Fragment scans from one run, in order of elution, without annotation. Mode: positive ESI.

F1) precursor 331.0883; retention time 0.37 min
129.0996 51
130.9967 52
132.1014 65
149.0118 58
171.1499 54
177.0870 60
185.0471 53
199.1447 52
201.1202 53
209.1918 58
219.0961 55
219.2128 52
283.1795 61
283.7188 84
285.2851 100
286.2810 59
296.0919 51
297.2608 71

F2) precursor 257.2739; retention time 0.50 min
93.0653 55
95.0842 33
100.0291 43
107.0833 54
129.0995 59
131.1015 44
132.1014 41
139.0755 43
177.1102 39
182.9093 48
194.0464 49
197.1299 33
219.2069 38
223.0473 42
236.0592 48
239.1492 100
240.1524 40
255.1269 48

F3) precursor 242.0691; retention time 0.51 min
108.9363 32
117.0085 32
119.0471 25
123.0404 30
125.0884 28
150.0192 42
155.0698 33
159.7962 24
171.0145 37
181.0704 41
188.9821 29
197.1243 100
198.0082 30
198.9895 32
201.0045 42
206.0035 31
213.2639 27
240.2202 35

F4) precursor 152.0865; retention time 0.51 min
93.0212 57
108.0740 49
110.0576 100
111.0086 63
111.0232 75
117.0881 28
119.0189 58
125.0840 47
125.8329 69
127.0278 51
130.9967 44
131.9985 53
132.0968 78
133.0547 87
134.9758 50
135.1053 60

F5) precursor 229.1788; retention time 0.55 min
116.0698 100
129.1018 79
142.1240 60
150.9883 52
153.0912 55
161.9567 69
166.0853 54
181.0490 79
183.9658 63
185.1580 66
186.8896 60
189.7789 66
195.0427 60
200.0013 57
209.0075 66
209.1629 70
212.0913 55
227.0419 55

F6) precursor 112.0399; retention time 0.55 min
89.9813 60
103.0185 100

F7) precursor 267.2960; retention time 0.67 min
91.0510 38
98.9532 48
109.0984 33
127.1085 58
130.9853 49
159.0500 53
163.0679 41
172.9404 41
173.9783 54
175.0311 49
188.0705 100
205.0905 64
209.9580 43
221.0314 38
223.0538 49
223.1370 34
229.1187 52
249.2604 50

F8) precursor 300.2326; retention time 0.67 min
113.1320 29
124.1155 24
128.0300 19
143.1293 21
157.0785 39
163.8209 18
163.9865 31
191.0036 24
201.1822 31
221.2238 30
229.1127 28
233.0087 34
239.2343 44
240.2387 22
251.0039 24
257.2450 100
275.2590 49
277.2600 19

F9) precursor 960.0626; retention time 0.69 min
83.0110 100
205.1019 48
242.0403 49
261.1329 68
324.1405 49
384.9775 52
594.6528 46
613.0484 71
686.3538 49
703.9561 48
706.7360 65
708.4617 60
771.9648 58
803.8071 57
864.9102 34
867.2351 46
890.2227 35
957.9815 58

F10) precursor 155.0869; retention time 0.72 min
93.0308 26
94.0161 31
110.0702 43
112.0244 100
114.9703 23
117.0106 29
136.0159 22
141.1058 4

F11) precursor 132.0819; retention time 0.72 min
98.0960 19
102.0164 55
112.0257 100
112.9522 30
113.0559 50
113.1448 21
113.9633 43
114.1014 43
130.1599 43

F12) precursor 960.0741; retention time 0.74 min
174.8904 90
359.0245 82
386.7875 98
460.7352 56
498.9168 66
547.0143 46
556.8928 56
566.6797 38
579.8391 90
629.0414 50
714.8960 94
730.9739 70
744.0465 62
747.8782 86
866.6553 50
897.1116 100
940.6672 96
940.9479 26

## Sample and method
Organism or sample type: Homo sapiens
Acquired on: maXis
Material: skin swab
Extract: ethanol-water (1:1)
Clinical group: healthy
Method: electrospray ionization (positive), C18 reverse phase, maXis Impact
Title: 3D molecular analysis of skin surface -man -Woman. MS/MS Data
